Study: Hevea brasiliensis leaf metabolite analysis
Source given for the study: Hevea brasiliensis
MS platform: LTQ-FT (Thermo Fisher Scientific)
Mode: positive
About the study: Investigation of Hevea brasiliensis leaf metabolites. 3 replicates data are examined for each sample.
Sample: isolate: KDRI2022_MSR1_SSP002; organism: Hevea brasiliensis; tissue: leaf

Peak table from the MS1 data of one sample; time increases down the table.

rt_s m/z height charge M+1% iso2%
638 235.181 4.9e4 - - -
651 235.181 4.2e4 1 18 -
663 376.038 8.6e4 - - -
664 309.998 3.5e4 - - -
682 235.181 5.4e4 1 15 -
693 235.181 4.5e4 - - -
710 235.181 3.9e4 - - -
724 376.038 1.1e5 1 18 -
753 235.181 4.4e4 - - -
766 376.040 8.0e4 1 1 -
774 376.038 1.0e5 1 19 -
785 235.181 6.4e4 1 3 -
799 399.126 5.1e4 1 24 -
802 394.171 4.9e4 1 21 -
808 355.064 1.0e5 1 11 -
810 350.108 6.0e4 1 12 -
810 235.181 5.8e4 1 17 -
810 687.139 3.6e4 1 24 -
829 235.181 4.4e4 - - -
850 235.181 5.1e4 1 19 -
853 235.181 5.2e4 1 18 -
854 376.038 9.7e4 - - -
854 394.171 4.2e4 - - -
864 399.126 1.1e5 1 14 -
864 394.171 7.5e4 1 20 -
873 464.202 1.0e5 2 39 -
873 575.257 8.1e4 2 42 -
873 353.146 7.8e4 2 33 -
873 364.160 6.3e4 1 15 -
873 467.210 6.2e4 1 14 -
873 538.128 4.1e4 1 13 9
873 286.126 3.9e4 - - -
875 529.181 5.9e4 1 30 -
875 369.116 5.8e4 1 19 -
875 432.148 5.0e4 1 18 -
878 376.038 1.4e5 1 20 77
878 380.032 3.7e4 1 21 -
880 235.181 5.7e4 - - -
885 579.172 1.0e5 1 18 -
889 514.192 2.5e5 2 57 -
